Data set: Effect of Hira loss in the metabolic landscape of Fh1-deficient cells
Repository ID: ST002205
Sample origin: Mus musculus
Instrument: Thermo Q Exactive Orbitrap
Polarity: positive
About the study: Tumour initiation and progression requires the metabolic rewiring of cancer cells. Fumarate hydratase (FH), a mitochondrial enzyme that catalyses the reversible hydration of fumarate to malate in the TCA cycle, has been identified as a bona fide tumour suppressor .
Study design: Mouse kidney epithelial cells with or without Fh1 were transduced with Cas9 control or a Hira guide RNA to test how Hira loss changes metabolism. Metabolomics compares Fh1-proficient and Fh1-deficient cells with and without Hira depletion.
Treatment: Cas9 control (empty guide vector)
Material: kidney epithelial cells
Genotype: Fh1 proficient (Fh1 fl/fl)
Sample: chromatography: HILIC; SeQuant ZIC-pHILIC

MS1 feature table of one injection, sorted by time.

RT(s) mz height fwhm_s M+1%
611 88.039 1.9e6 7 -
611 382.200 1.8e6 23 -
611 271.151 4.3e5 8 -
611 217.107 3.6e5 7 -
611 86.071 3.1e5 7 -
611 300.194 2.8e5 14 -
611 252.048 2.7e5 9 -
611 221.138 2.5e5 10 -
612 406.202 6.6e5 17 -
612 658.248 4.3e5 10 -
612 105.794 3.5e5 12 -
612 226.107 3.2e5 20 -
612 271.143 2.8e5 10 -
613 212.108 2.0e6 50 -
613 317.137 1.0e6 10 -
613 244.165 6.7e5 13 -
613 111.117 6.2e5 34 -
613 399.144 4.9e5 12 -
613 576.192 3.3e5 8 -
613 130.159 2.8e5 15 -
614 329.148 1.6e6 9 -
614 455.252 5.1e5 12 -
614 126.102 4.9e5 23 -
614 251.054 3.3e5 12 -
614 421.199 3.0e5 25 -
614 235.154 2.6e5 23 -
614 288.225 2.6e5 20 -
614 230.140 2.5e5 19 -
614 206.140 2.5e5 10 -
615 272.171 1.3e6 12 -
615 323.174 1.0e6 34 -
615 332.999 5.9e5 5 -
615 447.690 5.4e5 21 57
615 231.123 3.8e5 21 -
615 212.124 3.6e5 13 -
615 405.199 3.6e5 17 -
615 136.589 3.4e5 6 -
615 89.071 3.3e5 22 -
615 185.092 3.3e5 10 -
615 212.014 3.2e5 14 -
615 102.091 2.5e5 37 -
616 88.076 1.9e6 17 -
616 430.185 7.0e5 9 -
616 572.271 5.5e5 7 -
616 286.201 3.7e5 21 -
616 138.066 3.3e5 7 -
616 309.128 2.7e5 16 -
616 246.133 2.3e5 33 -
616 204.134 2.2e5 7 -
618 541.160 1.1e6 31 -
618 389.177 6.2e5 12 -
618 167.081 2.5e5 17 -
619 361.182 2.6e6 10 20
619 126.074 2.7e5 19 -
619 336.180 2.5e5 12 -
620 438.201 5.7e5 10 -
620 401.247 5.1e5 10 -
620 449.132 4.7e5 9 -
620 212.073 4.6e5 27 -
620 637.134 4.5e5 6 -
620 336.147 3.7e5 8 -
620 193.133 3.0e5 19 -
620 545.128 2.9e5 12 -
621 402.143 6.8e5 30 -
621 384.220 4.4e5 6 -
621 212.177 3.3e5 25 -
621 212.131 3.0e5 10 -
622 313.175 5.5e5 12 -
622 361.171 4.8e5 9 -
622 212.062 4.6e5 27 -
622 200.173 2.7e5 32 -
622 172.096 2.7e5 28 -
623 212.075 6.1e5 13 -
623 431.118 5.6e5 7 -
623 219.174 5.1e5 15 -
623 212.057 4.0e5 8 -
625 198.052 2.0e6 9 -
625 179.048 1.3e6 20 -
625 77.021 1.0e6 25 -
625 523.146 9.2e5 10 -
625 320.036 8.1e5 10 -
625 615.174 7.2e5 16 -
625 333.176 6.5e5 11 -
625 333.564 5.9e5 12 -
625 422.184 5.1e5 25 -
625 73.789 4.8e5 6 -
625 98.983 4.7e5 27 -
625 242.059 4.0e5 9 -
626 148.052 1.5e6 7 -
626 76.021 3.4e5 18 -
627 276.118 2.1e6 11 -
627 148.070 1.0e6 9 -
627 587.247 6.4e5 11 -
627 238.044 6.4e5 14 -
627 233.058 5.9e5 10 -
627 85.028 5.6e5 5 -
627 439.210 4.6e5 22 -
627 80.049 2.2e5 15 -
628 310.095 1.7e6 23 11
628 530.270 6.8e5 9 -
628 172.060 6.4e5 10 -
628 73.789 4.6e5 3 -
628 168.113 4.5e5 8 -
628 158.154 4.5e5 28 -
628 329.192 4.2e5 7 -
628 220.081 3.9e5 6 -
629 542.067 6.5e5 23 -
629 438.178 5.0e5 20 -
630 212.111 1.0e6 37 -
630 131.034 1.0e6 13 -
630 473.119 7.2e5 9 -
630 85.048 7.1e5 9 -
630 131.047 5.5e5 10 -
630 506.205 5.5e5 10 -
630 428.036 4.7e5 13 -
630 212.069 4.4e5 28 -
630 212.122 4.4e5 10 -
630 186.221 4.2e5 11 -
631 189.087 7.5e5 11 -
631 346.046 5.7e5 18 -
631 396.168 4.2e5 9 -
631 522.178 3.6e5 16 -
631 247.047 3.3e5 14 -
633 136.062 9.3e5 32 -
633 309.129 5.2e5 10 -
633 148.072 4.5e5 5 -
633 336.147 3.8e5 6 -
633 637.155 3.5e5 8 -
633 164.091 2.9e5 9 -
634 160.097 1.5e6 67 -
634 175.071 7.1e5 7 -
634 167.101 6.3e5 14 -
634 391.193 5.1e5 8 -
634 199.144 5.1e5 9 -
634 490.176 5.1e5 6 -
634 246.079 3.7e5 13 -
634 297.159 3.7e5 7 -
634 380.129 3.6e5 7 -
634 176.092 3.2e5 10 -
634 336.180 3.0e5 14 -
634 262.143 2.9e5 12 -
634 684.201 2.9e5 6 -
635 157.170 1.0e6 60 -
635 380.173 5.6e5 17 -
635 166.086 4.6e5 6 -
635 394.188 4.4e5 12 -
635 505.221 3.7e5 20 -
635 89.071 3.1e5 13 -
635 115.086 2.9e5 5 -
635 198.089 2.5e5 12 -
636 194.117 2.1e6 443 -
636 146.980 1.6e6 27 -
636 387.190 1.3e6 9 33
636 113.071 1.1e6 22 -
636 116.070 9.5e5 66 -
636 168.069 6.9e5 22 -
636 196.080 6.0e5 60 -
636 225.134 5.0e5 20 -
636 578.273 4.8e5 18 -
636 236.073 4.4e5 14 -
636 218.149 4.3e5 10 -
636 156.138 4.0e5 8 -
636 280.121 4.0e5 30 -
636 161.092 3.9e5 15 -
636 200.103 3.8e5 8 -
636 135.101 3.1e5 8 -
636 73.790 3.1e5 9 -
636 213.112 3.0e5 10 -
636 232.117 2.8e5 10 -
636 180.102 2.8e5 12 -
636 173.092 2.8e5 7 -
636 198.085 2.8e5 3 -
636 212.174 2.7e5 15 -
636 165.102 2.7e5 6 -
636 225.123 2.6e5 14 -
636 114.055 2.6e5 7 -
637 120.065 2.2e6 39 -
637 88.076 2.1e6 12 -
637 190.071 1.4e6 8 -
637 190.107 1.1e6 38 -
637 195.088 9.2e5 72 -
637 86.060 9.1e5 25 -
637 276.195 7.1e5 21 -
637 130.123 6.7e5 24 -
637 313.175 5.9e5 18 -
637 141.066 4.9e5 16 -
637 275.103 4.5e5 9 -
637 353.206 4.4e5 7 -
637 469.070 4.4e5 17 -
637 125.090 4.1e5 7 -
637 212.059 4.1e5 10 -
637 125.107 4.1e5 13 -
637 218.102 3.3e5 14 -
637 177.100 3.2e5 3 -
637 217.107 3.2e5 8 -
637 190.117 3.1e5 7 -
637 199.180 3.0e5 13 -
637 183.078 2.8e5 16 -
637 169.097 2.6e5 13 -
637 317.154 2.6e5 15 -
637 414.259 2.6e5 12 -
637 155.081 2.6e5 8 -
637 245.058 2.5e5 10 -
638 212.078 7.9e5 22 -
638 466.146 4.0e5 6 -
638 288.144 3.7e5 15 -
638 86.071 2.6e5 13 -
638 145.097 2.3e5 10 -
639 460.195 1.5e6 10 23
639 363.187 5.5e5 9 -
639 126.055 5.2e5 27 -
639 212.128 4.3e5 7 -
639 255.058 4.2e5 8 -
639 244.118 4.1e5 9 -
639 198.123 3.5e5 22 -
639 142.097 2.6e5 15 -
639 180.159 2.5e5 15 -
639 289.139 2.5e5 9 -
639 172.097 2.4e5 10 -
639 137.115 2.3e5 14 -
639 875.202 2.2e5 9 -
641 263.087 1.6e6 9 13
641 248.160 4.7e5 8 -
641 142.086 4.6e5 16 -
641 560.160 3.3e5 10 -
641 405.199 3.0e5 8 -
641 428.275 2.6e5 5 -
641 145.133 2.4e5 7 -
641 372.065 2.2e5 13 -
642 88.076 1.7e6 7 -
642 304.113 1.2e6 9 -
642 187.107 1.1e6 76 -
642 298.096 7.0e5 15 -
642 157.097 6.4e5 23 -
642 316.161 5.4e5 16 -
642 246.156 4.7e5 18 -
642 92.071 3.4e5 12 -
642 139.050 3.4e5 20 -
642 486.280 3.4e5 7 -
642 496.157 3.3e5 6 -
642 231.097 3.2e5 10 -
642 587.749 2.8e5 9 -
642 285.147 2.6e5 13 -
642 370.233 2.4e5 12 -
642 149.117 2.3e5 10 -
642 385.196 2.2e5 32 -
643 517.217 2.5e6 8 22
643 328.111 6.2e5 7 -
643 149.071 3.0e5 5 -
643 151.096 3.0e5 8 -
643 245.149 3.0e5 22 -
643 275.258 2.9e5 9 -
643 325.112 2.4e5 9 -
643 170.081 2.3e5 14 -
644 219.097 2.3e6 8 -
644 365.105 8.4e5 14 -
644 144.065 7.9e5 13 -
644 433.203 4.6e5 8 -
644 430.185 3.6e5 6 -
644 383.204 3.5e5 9 -
644 177.087 3.3e5 9 -
644 253.179 2.6e5 17 -
644 235.154 2.4e5 14 -
644 501.167 2.3e5 8 -
645 212.109 1.3e6 13 -
645 576.192 6.1e5 12 20
645 610.183 3.9e5 8 -
645 109.076 3.7e5 10 -
645 373.163 3.3e5 5 -
645 74.024 3.3e5 6 -
645 388.253 3.0e5 39 -
645 224.185 2.7e5 14 -
645 174.992 2.7e5 10 -
645 283.122 2.7e5 13 -
645 144.085 2.5e5 18 -
645 227.139 2.5e5 17 -
646 98.984 7.3e5 18 -
646 187.127 4.3e5 14 -
646 230.140 3.1e5 7 -
646 188.958 3.0e5 5 -
646 271.151 2.6e5 17 -
648 88.039 1.2e6 10 -
648 116.034 6.5e5 7 -
648 343.123 4.9e5 16 -
648 412.112 4.1e5 8 -
648 432.280 2.9e5 5 -
649 491.156 1.8e6 17 -
649 228.123 4.3e5 20 -
649 157.061 2.2e5 9 -
650 86.096 6.0e5 5 -
651 275.052 8.4e5 9 -
651 71.072 2.5e5 7 -
652 97.040 4.6e5 5 -
653 397.155 2.0e6 32 -
653 365.206 6.5e5 31 -
653 457.203 3.1e5 12 -
655 184.087 2.3e6 18 -
655 263.054 1.5e6 23 -
656 71.072 4.5e5 7 -
656 344.227 2.3e5 28 -
657 550.205 1.9e6 15 -
657 242.077 9.8e5 9 -
657 166.026 8.6e5 12 -
657 136.076 8.1e5 29 -
657 86.095 7.3e5 12 -
657 607.251 7.3e5 14 -
657 80.973 5.0e5 10 -
658 98.983 2.3e6 20 -
658 456.200 1.6e6 16 -
658 263.049 1.3e6 31 -
658 156.042 9.2e5 17 -
658 401.247 7.8e5 7 -
658 91.783 7.8e5 22 -
658 86.096 7.5e5 20 -
658 242.126 6.5e5 15 -
658 146.081 6.4e5 27 -
659 579.230 1.3e6 17 -
659 339.108 1.1e6 12 -
659 264.054 8.2e5 24 -
659 768.122 6.0e5 8 -
660 551.208 2.5e5 10 -
661 184.007 8.4e5 27 -
661 354.178 5.3e5 9 -
661 610.183 4.5e5 6 -
663 473.138 2.6e6 35 25
663 606.248 2.2e6 17 -
663 377.150 1.2e6 30 -
663 86.096 9.0e5 8 -
663 638.192 7.8e5 6 -
663 656.251 7.6e5 10 -
663 136.087 2.8e5 10 -
664 389.120 1.1e6 20 -
664 184.042 9.7e5 7 -
664 425.177 5.0e5 8 -
664 198.123 3.1e5 31 -
665 222.029 5.4e5 37 -
665 366.024 5.2e5 14 -
665 228.123 2.4e5 8 -
666 88.076 1.8e6 29 -
666 97.040 5.2e5 7 -
666 600.208 5.1e5 13 -
666 84.044 2.3e5 16 -
667 425.043 1.1e6 13 -
667 98.789 4.4e5 30 -
667 205.143 2.5e5 6 -
667 398.159 2.4e5 13 -
668 417.142 2.4e6 21 17
668 264.047 1.4e6 37 -
668 184.100 1.4e6 8 -
668 397.166 7.2e5 36 -
668 582.210 7.0e5 14 -
668 282.118 3.0e5 6 -
668 96.064 2.4e5 30 -
670 184.055 1.3e6 14 -
671 98.984 1.4e6 14 -
671 140.011 6.1e5 35 -
671 184.023 2.5e5 9 -
672 271.103 8.7e5 9 -
673 414.163 7.7e5 6 -
673 416.169 5.6e5 9 -
674 489.114 1.6e6 8 -
674 184.091 1.4e6 25 -
674 355.011 2.4e5 7 -
675 114.091 2.2e6 29 -
675 442.184 1.9e6 9 11
675 212.081 1.1e6 14 -
675 531.136 1.1e6 12 -
675 513.138 4.7e5 10 -
675 406.202 4.2e5 12 -
676 279.686 1.2e6 16 42
676 173.021 8.6e5 8 -
676 262.150 4.2e5 9 -
678 250.051 1.6e6 22 -
678 610.231 1.1e6 15 -
678 196.080 4.3e5 13 -
679 348.070 1.6e6 19 -
679 260.053 6.6e5 10 -
679 298.096 5.5e5 12 -
680 401.139 6.3e5 19 -
680 300.195 4.9e5 10 -
680 207.059 4.4e5 14 -
680 72.081 4.2e5 6 -
680 380.173 3.7e5 9 -
680 224.185 3.3e5 9 -
681 445.164 2.2e6 21 -
681 559.157 2.2e6 15 21
681 102.128 1.7e6 102 -
681 74.060 9.2e5 24 -
681 86.060 8.7e5 17 -
681 100.112 6.6e5 7 -
681 92.071 4.7e5 19 -
681 86.096 4.2e5 17 -
681 89.071 4.1e5 7 -
681 99.055 3.8e5 7 -
681 106.086 3.7e5 6 -
681 132.121 3.7e5 12 -
681 128.082 3.7e5 12 -
681 156.138 3.6e5 8 -
681 89.107 3.3e5 7 -
681 184.009 3.3e5 14 -
